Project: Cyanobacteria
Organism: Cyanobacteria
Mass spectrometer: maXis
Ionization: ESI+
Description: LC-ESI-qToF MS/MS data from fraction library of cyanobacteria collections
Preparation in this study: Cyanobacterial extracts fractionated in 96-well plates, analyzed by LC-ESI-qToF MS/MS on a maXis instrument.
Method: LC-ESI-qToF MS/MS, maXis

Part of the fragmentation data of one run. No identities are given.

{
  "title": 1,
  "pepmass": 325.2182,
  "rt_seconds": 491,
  "MZ": [93.0684,105.0680,139.0721,145.0979,149.1342,165.1981,213.1821,214.1043,215.0577,241.1854,260.2101,277.2096,286.3169,296.2575,307.2534,323.2606],
  "I": [590,482,446,603,530,458,458,518,494,422,446,434,1000,506,518,374]
}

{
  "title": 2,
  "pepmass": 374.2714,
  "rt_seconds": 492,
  "MZ": [97.0247,137.1006,145.1076,153.0708,238.9037,371.2637,372.2529,372.3230,374.2660],
  "I": [63,72,74,70,97,65,83,68,1000]
}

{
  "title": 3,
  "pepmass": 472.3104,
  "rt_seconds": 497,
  "MZ": [105.0682,155.1368,159.1133,173.0275,177.1279,185.1327,187.0291,194.1205,199.1441,207.0576,224.9980,225.1649,233.2252,257.1917,268.1360,271.1723,288.9974,315.2740,320.7149,343.2170,344.2355,359.2330,363.2694,364.2754,375.2542,382.3289,387.2090,412.2808,413.2872,431.0261,432.2294,435.2868,455.3480,467.2910,469.3714,472.3036],
  "I": [34,38,47,33,37,36,38,39,44,41,42,45,37,39,37,43,38,33,40,40,33,34,36,40,39,49,42,153,39,40,34,33,36,43,39,1000]
}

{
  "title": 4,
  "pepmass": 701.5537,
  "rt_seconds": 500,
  "MZ": [313.2727,362.2658,363.2661,364.2810],
  "I": [52,1000,182,514]
}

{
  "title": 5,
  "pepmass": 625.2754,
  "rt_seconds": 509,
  "MZ": [175.0883,205.1141,236.2404,282.1220,291.1967,294.7056,307.2216,325.2137,327.1440,349.9151,354.2772,450.2805,451.2134,452.2104,466.2367,467.2294,492.2060,493.2505,494.2574,503.2354,522.2512,523.2506,524.2320,528.2481,537.2540,538.1522,538.2611,539.2555,558.2881,560.1331,565.2485,566.2466,582.2575,582.2880,607.2502,623.2672],
  "I": [296,278,296,278,414,339,315,278,284,302,290,290,833,395,1000,346,451,339,679,451,296,389,352,302,383,296,512,525,284,284,661,648,457,377,346,346]
}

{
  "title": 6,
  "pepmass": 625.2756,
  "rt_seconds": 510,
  "MZ": [313.1562,407.2219,421.2308,451.2117,451.2625,452.2120,465.2288,466.2341,467.2405,479.2552,492.2154,493.2131,493.2559,494.2250,498.8876,503.2460,504.2442,505.2156,505.2466,506.2184,521.2501,522.2570,523.2274,524.2320,526.2497,537.2463,538.2507,539.2587,540.2670,547.2394,548.2453,565.2403,566.2518,567.2434,582.2706,623.3721],
  "I": [124,322,126,407,132,269,235,472,200,152,192,126,324,205,138,178,148,132,160,128,182,162,342,126,152,233,1000,162,144,338,219,536,281,221,117,119]
}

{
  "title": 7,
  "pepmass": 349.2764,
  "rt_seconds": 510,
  "MZ": [103.0578,132.0875,133.1005,147.8752,149.0587,151.0922,152.0797,207.1063,221.1151,229.0427,229.1662,235.1273,334.2997,335.2939,347.1950,347.2513],
  "I": [650,635,555,825,555,650,635,428,571,555,698,460,1000,555,650,905]
}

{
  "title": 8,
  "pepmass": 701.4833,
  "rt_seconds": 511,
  "MZ": [106.0740,138.0926,158.9585,165.1288,185.0522,226.9563,244.7934,251.1147,287.1926,301.2297,320.2187,321.2381,345.2140,349.2749,353.2551,361.9115,362.2285,363.2344,364.2480,367.2929,376.2421,376.2764,377.2774,381.2932,409.2616,458.2512,461.3496,472.2679,479.2704,535.2932,569.3277,633.4803,665.0225,698.4667],
  "I": [60,50,65,53,52,108,53,72,55,50,52,56,52,43,57,57,1000,384,118,67,50,101,102,55,56,57,52,49,52,59,57,60,59,94]
}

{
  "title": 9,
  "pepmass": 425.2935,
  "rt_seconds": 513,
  "MZ": [97.1130,122.0649,131.9894,133.1007,141.9552,158.9625,167.0760,171.0823,175.1017,193.0872,199.8663,201.0696,207.9805,211.0603,224.1536,233.1866,248.0776,267.1946,278.1066,288.9186,295.1914,299.2025,319.1658,329.7090,353.1930,373.1836,383.1759,391.3160,394.2706,401.3366,406.3056,416.7168,423.2823,423.3716,423.7741,425.2873],
  "I": [35,32,36,36,36,35,31,33,37,37,33,31,33,32,32,41,33,37,35,39,33,39,44,39,47,30,42,36,44,33,36,35,61,30,59,1000]
}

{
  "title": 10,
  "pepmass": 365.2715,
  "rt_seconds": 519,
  "MZ": [88.0922,96.0895,110.0464,123.0361,137.0651,149.0195,149.0909,149.1235,150.0928,151.0328,165.1233,179.0739,179.1059,194.1261,198.9999,205.1489,214.1677,221.1561,222.1536,223.1662,238.1342,249.1405,251.1607,252.1662,263.1616,264.1692,265.1576,277.1750,278.8946,291.1928,292.2431,301.2602,320.2741,347.2568,348.2561,363.2411],
  "I": [137,107,157,187,107,130,848,107,100,185,132,110,105,100,95,100,97,122,649,102,110,100,446,117,1000,199,112,110,97,137,102,100,152,197,269,107]
}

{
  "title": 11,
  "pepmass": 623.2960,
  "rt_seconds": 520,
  "MZ": [221.9797,321.1982,372.2331,419.0669,421.2372,475.2030,476.2122,477.2345,478.2293,485.2320,486.1991,494.2615,499.2160,503.2409,504.2521,515.2418,516.2351,518.2219,521.2546,523.2406,531.2372,532.2337,533.2593,535.2419,541.2134,549.2476,550.2537,551.2548,552.2628,559.2303,560.2260,561.2461,577.2333,578.2601,595.2963,605.2736],
  "I": [159,171,159,174,174,364,235,324,180,404,226,171,162,348,340,272,193,190,291,281,355,318,242,340,220,327,1000,544,193,713,190,171,324,162,193,547]
}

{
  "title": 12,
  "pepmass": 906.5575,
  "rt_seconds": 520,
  "MZ": [107.0415,175.9237,183.0375,220.9549,226.9471,238.0820,239.1550,263.1552,277.1225,430.9098,479.0908,483.3346,483.3784,515.3171,520.3309,530.6971,553.2538,554.2540,554.3246,554.4606,555.2593,557.9529,561.0554,563.3537,564.3604,564.9326,569.2310,570.2149,583.4176,607.4032,640.4664,655.3456,769.0950,885.6528,901.4308,903.4398],
  "I": [45,44,56,55,80,45,51,49,55,49,50,58,50,48,47,50,1000,698,56,47,119,47,45,58,45,53,79,50,45,47,50,53,48,50,48,58]
}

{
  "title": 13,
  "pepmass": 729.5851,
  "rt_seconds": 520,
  "MZ": [226.9506,325.9060,365.2594,368.2502,376.2802,377.2839,378.2931,381.2522,388.2758,389.2795,413.1515,727.4649],
  "I": [59,47,43,45,1000,516,128,59,73,58,50,51]
}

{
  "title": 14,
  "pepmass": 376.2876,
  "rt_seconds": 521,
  "MZ": [119.0816,137.0396,143.1740,157.1005,161.0971,171.1339,179.1007,190.1332,204.9485,210.9036,217.1228,238.9152,261.1510,272.0634,276.1693,279.1874,288.9252,307.2596,309.1604,324.1947,329.2890,331.2169,333.2205,351.1406,357.3113,371.0862,374.2715,374.3177],
  "I": [800,1000,880,960,700,740,800,700,820,941,941,880,920,960,840,760,820,820,880,700,820,780,941,760,660,740,780,820]
}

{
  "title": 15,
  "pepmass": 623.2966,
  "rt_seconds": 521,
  "MZ": [407.2504,459.2440,460.2219,474.2417,475.2000,476.2145,477.2188,478.2263,485.2312,486.2349,493.2439,499.2097,500.2795,502.2283,503.2467,504.2464,515.2433,522.2496,531.2358,532.2424,533.2500,535.2289,537.2390,541.2255,549.2469,550.2545,551.2678,552.2581,559.2321,560.2294,561.2446,568.2827,578.2441,605.2709,606.2914,621.4078],
  "I": [194,248,281,252,298,413,215,322,455,252,211,244,223,227,244,347,306,372,946,265,347,219,294,455,1000,376,984,413,641,202,380,194,335,690,351,252]
}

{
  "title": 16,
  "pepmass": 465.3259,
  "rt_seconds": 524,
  "MZ": [109.0258,137.0632,138.0553,145.0739,151.0365,164.0785,165.0892,177.1210,178.0652,179.0684,180.0800,192.9323,196.0746,219.0577,225.0704,237.0711,241.9897,262.8946,263.1661,275.2326,303.1122,321.2742,329.2537,334.3012,343.2938,361.2681,365.2627,409.2227,423.2863,430.7650,431.3146,432.3183,447.3083,462.4153,463.2996,463.3310],
  "I": [102,104,100,100,1000,123,104,118,113,701,111,113,120,181,109,292,106,123,113,157,125,113,104,113,109,139,644,282,157,109,245,248,162,111,306,144]
}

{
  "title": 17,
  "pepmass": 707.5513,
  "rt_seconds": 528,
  "MZ": [62.0921,81.8697,102.0861,105.0290,158.9570,164.0434,165.1005,180.1143,195.1359,222.1557,227.9443,235.1271,236.1333,251.1049,251.1649,261.2218,275.0359,301.2052,301.3088,333.1286,347.2519,362.2463,362.9274,363.2274,364.2236,365.2646,366.2689,367.2726,376.2787,381.2341,383.2463,384.2327,423.0943,494.7302,544.3749,673.4505],
  "I": [52,48,48,52,58,54,54,52,76,56,68,521,222,66,46,66,56,61,58,57,53,66,46,49,50,1000,372,86,112,98,49,50,52,53,56,68]
}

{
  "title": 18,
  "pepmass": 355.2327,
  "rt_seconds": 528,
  "MZ": [109.0963,116.0667,119.0446,121.9636,129.0672,130.0913,146.0583,283.7390,288.1986,294.2444,297.1810,308.2472,313.2900,314.1537,331.3030,332.3012,353.2214,353.2718,355.2285],
  "I": [72,76,58,54,58,54,69,67,52,58,54,57,57,61,148,63,70,64,1000]
}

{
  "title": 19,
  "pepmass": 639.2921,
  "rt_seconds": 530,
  "MZ": [215.0315,257.1690,263.0270,298.1224,319.2085,323.1357,326.1660,339.2866,399.1845,451.2132,454.2302,465.2191,466.2328,467.2357,471.2614,492.2186,493.2585,494.2481,521.2491,522.2619,523.2264,524.2470,526.2674,538.2521,538.8088,539.2679,547.2109,548.2456,549.2524,561.2508,565.2447,566.2486,580.3021,636.4269,636.8573,637.3066],
  "I": [190,182,182,194,203,194,182,178,231,583,215,310,265,314,186,310,413,211,545,231,223,190,215,1000,203,570,215,190,376,219,579,558,203,178,190,277]
}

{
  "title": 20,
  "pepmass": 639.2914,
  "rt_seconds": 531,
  "MZ": [161.1330,239.0760,251.1625,421.2362,422.2456,450.8389,451.2137,452.2135,453.2120,465.2288,466.2309,475.2176,475.2445,477.2674,489.2281,492.2143,493.2560,494.2650,495.2694,496.6727,503.2397,504.2475,504.2912,505.2636,509.2691,521.2497,523.2300,537.2476,538.2556,539.2617,548.2441,549.2405,565.2441,566.2556,595.2822,622.2922],
  "I": [145,119,132,189,205,124,380,210,167,294,437,119,181,151,124,291,275,477,159,140,474,431,197,189,135,544,356,221,1000,701,145,170,558,439,326,129]
}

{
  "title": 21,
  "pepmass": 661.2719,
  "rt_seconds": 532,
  "MZ": [116.0486,137.8894,148.1176,169.0707,201.1346,219.0929,285.0419,307.2152,340.9233,343.2564,344.2240,345.2417,347.2540,347.3022,348.2603,349.2762,365.6629,370.1409,428.2986,473.0996,489.2267,515.9609,519.2983,522.2588,531.2083,531.2496,544.2244,575.3618,629.6451,657.4185,657.9136,658.4447,659.4055],
  "I": [70,63,64,82,87,83,77,63,63,49,61,94,1000,80,153,108,75,78,66,117,63,66,61,49,66,71,50,64,64,75,64,82,110]
}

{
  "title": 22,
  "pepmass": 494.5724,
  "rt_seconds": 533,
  "MZ": [127.1501,138.0505,146.1136,167.0089,184.0626,207.1028,225.0698,227.0833,243.2877,262.0527,288.9236,288.9492,291.0643,296.2006,347.2455,350.8316,355.1431,357.1784,358.0296,358.9152,360.8900,361.2719,392.9392,420.1442,421.7449,429.3447,439.8421,447.3752,453.3007,454.2938,454.7811,460.2901,461.3412,479.3794,491.8266,492.3369],
  "I": [648,620,493,563,662,563,577,930,690,577,930,704,549,803,592,606,521,507,549,563,563,704,507,535,606,549,648,718,761,1000,563,648,817,620,563,690]
}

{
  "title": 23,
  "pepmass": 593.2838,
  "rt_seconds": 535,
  "MZ": [111.1138,200.0912,242.9285,245.1391,269.1824,281.1433,340.3716,397.2197,406.2794,432.2198,447.2203,460.2162,461.2239,462.2265,468.9992,474.2422,489.2477,505.2255,507.2937,510.2702,517.2628,520.2865,522.2950,523.3099,529.3464,533.2540,534.2548,535.2574,543.9808,544.3661,561.2263,565.2909,566.2497,566.2923,590.0187,591.2570],
  "I": [97,104,106,92,87,119,94,101,106,94,94,188,250,99,114,111,94,139,126,99,89,94,101,109,101,1000,250,99,111,104,89,161,94,131,104,126]
}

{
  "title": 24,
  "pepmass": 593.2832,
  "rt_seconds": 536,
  "MZ": [156.9989,160.9715,226.9420,265.1298,313.2699,327.1342,335.2877,342.3732,358.2604,388.8479,411.1818,431.1858,433.2219,435.2472,449.2287,459.2154,460.2209,461.2266,461.7017,473.2301,478.0526,491.2191,492.2495,501.3506,505.2270,506.2421,507.9186,526.8234,533.2522,534.2527,566.2538,574.7754,590.4409,591.3878,591.4865,593.2767],
  "I": [17,20,20,19,24,17,20,23,18,17,20,23,19,17,21,18,42,30,23,35,18,20,29,20,48,34,19,18,126,63,25,18,21,36,21,1000]
}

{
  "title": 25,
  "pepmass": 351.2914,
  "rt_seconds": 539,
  "MZ": [107.9663,111.1180,116.0715,131.0875,139.1092,163.1501,181.1579,183.1618,189.1495,211.0050,217.1231,225.1825,233.2519,241.8595,249.2353,255.2318,287.0915,287.3107,295.2812,303.2380,303.2644,307.9721,310.2537,311.2875,314.1891,322.2735,326.2770,331.2962,333.2872,333.7032,338.8715,347.2550,348.2596,349.1942,349.2679,351.2871],
  "I": [33,50,47,44,40,42,73,41,33,33,33,42,36,40,41,34,42,34,39,48,36,36,40,73,44,40,45,87,58,36,34,156,150,58,180,1000]
}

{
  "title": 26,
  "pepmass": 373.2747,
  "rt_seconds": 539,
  "MZ": [129.0808,137.0397,179.9997,189.1632,201.1597,219.1219,221.1625,259.2475,273.1383,291.6962,298.2732,303.2990,329.2407,336.2422,337.2932,349.0333,355.2819,371.1557,371.2477,371.2899],
  "I": [586,600,614,514,557,743,543,586,557,629,543,1000,443,586,600,757,643,828,343,529]
}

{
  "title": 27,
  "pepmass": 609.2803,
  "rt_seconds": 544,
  "MZ": [142.0453,204.0922,286.3032,317.1457,337.3128,339.2787,341.2392,342.1500,361.7340,367.2247,435.2133,443.3517,450.2370,452.2851,475.2013,477.2241,477.3514,478.2323,479.2288,505.2535,518.2417,521.2238,522.2259,533.2665,536.2328,540.0614,550.2566,551.2589,559.2343,559.3708,563.3651,567.4067,575.3184,591.2834,607.4020,609.2713],
  "I": [40,48,68,38,39,40,40,40,42,45,66,41,65,42,39,78,47,94,41,38,40,78,59,45,53,52,233,191,38,40,50,39,56,38,66,1000]
}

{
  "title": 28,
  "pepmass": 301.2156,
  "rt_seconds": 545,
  "MZ": [89.9649,107.0811,125.1318,159.1307,160.1391,168.1480,173.1451,204.1066,215.0024,220.9439,235.1309,240.2408,241.2443,257.2455,257.2840,258.2502,259.2551,270.2878,275.2712,276.2710,283.2134,294.9213],
  "I": [231,192,269,211,336,173,188,192,188,211,163,188,188,495,173,1000,289,183,231,303,183,284]
}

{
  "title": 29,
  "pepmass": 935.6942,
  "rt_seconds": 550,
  "MZ": [107.0170,151.0387,175.0381,179.0673,180.0717,191.0593,196.0623,221.1801,226.9454,237.0725,238.0735,336.9248,442.9403,445.3270,461.2425,474.3850,477.3479,479.2688,479.3312,479.4313,480.3316,480.3885,481.3304,482.3411,553.2590,554.2520,575.3792,658.5656,708.9786,847.3860,892.4135,914.5063,933.7528],
  "I": [71,116,97,176,86,84,77,73,80,148,95,84,65,133,73,67,93,58,1000,78,421,49,50,56,78,122,62,108,75,67,116,69,73]
}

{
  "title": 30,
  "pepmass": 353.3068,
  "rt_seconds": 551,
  "MZ": [114.0342,116.0709,129.0691,149.1266,159.1152,167.0705,174.1387,177.1590,182.7848,196.0964,226.9479,240.2339,251.0578,253.2195,265.0802,285.1588,288.9184,295.1907,302.2495,304.2632,305.2485,308.2165,308.2514,310.2990,313.2940,314.2156,331.1954,331.3102,332.3083,351.2839],
  "I": [139,166,122,136,139,119,139,159,185,195,132,116,116,129,126,152,126,132,166,119,219,132,146,126,109,146,132,205,242,1000]
}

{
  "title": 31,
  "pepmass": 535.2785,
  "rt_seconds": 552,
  "MZ": [149.1048,169.0858,192.1063,241.0398,249.2446,252.0902,281.1332,283.1023,330.1965,355.3080,362.9307,394.2145,421.2258,433.2034,434.2426,435.2556,436.2593,447.2171,448.2164,448.2696,449.2687,461.2285,462.2371,463.2822,477.2202,493.3416,506.2285,507.2697,507.3444,508.1322,508.2756,509.2813,532.2168,533.2529,533.3332,533.4315],
  "I": [161,147,161,158,140,140,154,158,147,154,147,158,151,319,577,1000,154,699,172,140,140,262,161,201,143,168,254,684,143,158,362,211,219,237,154,226]
}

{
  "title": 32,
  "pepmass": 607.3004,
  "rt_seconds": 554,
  "MZ": [228.0228,333.1472,341.2131,349.2229,352.2459,370.2628,431.6780,436.2500,440.8362,447.2162,449.2463,453.3688,460.2162,460.2466,461.2256,473.2421,475.2441,477.2227,489.2660,492.2493,505.2431,507.2729,533.2518,533.3564,534.2584,535.2109,535.2646,536.2792,548.4232,550.2535,550.3406,551.2585,561.2406,580.2624,589.3029,591.2669],
  "I": [136,131,125,151,151,145,145,214,148,199,199,181,199,142,172,128,128,196,122,136,136,181,1000,148,549,145,685,326,131,742,128,478,145,142,133,151]
}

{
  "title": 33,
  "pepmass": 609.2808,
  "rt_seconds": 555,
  "MZ": [463.2210,464.2096,477.2272,478.2310,533.2567,534.2568,535.2630,536.2720,550.2547,551.2616,607.2906],
  "I": [48,42,68,58,136,53,71,48,208,63,1000]
}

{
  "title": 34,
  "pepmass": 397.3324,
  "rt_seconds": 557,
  "MZ": [91.0555,117.0702,129.0695,135.0780,149.0951,159.1907,173.1317,198.9975,217.0058,218.2008,220.9909,238.9986,257.2229,298.2216,315.1743,357.1451,379.3066,379.3409],
  "I": [960,940,1000,800,840,800,880,760,740,800,880,940,900,860,600,760,820,760]
}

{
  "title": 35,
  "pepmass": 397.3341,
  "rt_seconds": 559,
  "MZ": [132.0922,133.1030,143.0814,160.9939,175.1464,183.1135,187.1513,192.1121,198.1395,199.1437,201.0272,209.1273,213.1646,235.1498,265.1422,279.2014,295.2425,301.2093,302.7831,313.1072,313.1530,328.2324,371.2557,377.3243,383.3329,395.3250,397.3289],
  "I": [62,79,72,88,67,64,81,89,74,60,108,69,62,65,86,70,72,69,60,64,72,72,72,64,77,136,1000]
}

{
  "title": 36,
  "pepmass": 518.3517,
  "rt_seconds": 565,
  "MZ": [111.0091,148.0304,158.9676,163.0614,174.0158,191.1754,200.0417,208.0592,249.1667,250.9544,268.3020,270.3221,276.1173,318.1250,333.2709,333.3119,381.2785,430.2575,433.7159,479.3237,498.3225,501.3329,515.3411,516.3420],
  "I": [514,544,588,617,691,617,647,838,544,544,676,926,1000,647,544,456,514,647,588,514,441,456,647,588]
}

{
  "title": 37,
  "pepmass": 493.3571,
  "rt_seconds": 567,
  "MZ": [90.9779,136.0425,137.0612,151.0349,164.0844,172.0499,177.0538,178.0590,179.0650,210.0903,217.0388,233.1768,302.2612,303.2637,304.2750,335.0839,336.8131,347.1741,352.0418,358.2042,363.3456,369.1161,375.2250,389.3053,419.2813,433.7000,441.3272,452.3267,455.1394,459.8009,460.3431,469.3373,475.3315,475.3761,477.4005,490.3685],
  "I": [271,259,247,1000,418,224,271,229,829,253,218,259,259,365,371,235,218,382,218,329,224,229,288,259,235,218,265,229,353,229,224,235,482,259,241,224]
}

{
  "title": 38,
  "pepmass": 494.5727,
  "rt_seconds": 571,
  "MZ": [66.0312,119.0446,131.0282,137.0583,142.9360,151.0337,155.0963,158.9561,179.0681,195.0943,203.0666,204.0833,215.0281,226.9500,233.0663,237.0725,238.1010,238.9799,246.8184,270.3231,292.9653,301.2640,308.2933,342.2835,346.3127,352.3390,357.7921,358.3457,389.3075,393.2853,396.3393,414.1600,427.2918,441.3374,459.3478,470.3965],
  "I": [274,294,281,346,274,1000,281,301,327,314,327,327,333,896,268,451,372,281,274,327,301,274,301,281,274,333,294,287,281,274,281,360,346,274,621,287]
}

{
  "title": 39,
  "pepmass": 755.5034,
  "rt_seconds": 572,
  "MZ": [181.0481,185.0442,189.1742,261.1225,261.2223,283.9773,284.8063,286.1649,301.0922,309.1995,310.2994,346.1626,349.2283,374.1335,385.1955,387.1259,393.2975,418.8521,421.9128,444.1942,457.2011,469.2856,479.1792,485.2369,499.2525,531.1755,541.2997,555.3201,557.3528,711.3845,721.5845,752.4917,752.9840,753.4836,753.5373,753.9803],
  "I": [268,311,311,281,293,335,275,287,647,275,281,329,384,329,396,409,409,323,305,323,421,530,323,281,421,275,909,293,378,281,293,1000,354,415,366,275]
}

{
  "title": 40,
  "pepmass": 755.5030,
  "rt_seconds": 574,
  "MZ": [154.2004,158.9673,165.0905,176.1354,184.0383,211.1005,226.9421,295.9438,301.0831,305.1668,313.2657,319.1476,332.2832,348.1340,350.2433,353.3076,361.3212,373.1101,381.3089,385.1728,398.3353,470.2805,555.3165,555.6342,578.4730,641.3832,649.3740,653.3870,671.4438,683.4415,711.3787,737.4745,740.4509,752.5090,753.0164,753.4867],
  "I": [422,441,402,500,500,519,451,461,1000,461,392,422,461,422,392,480,461,755,490,470,627,461,549,470,549,422,461,412,402,529,500,441,539,490,666,961]
}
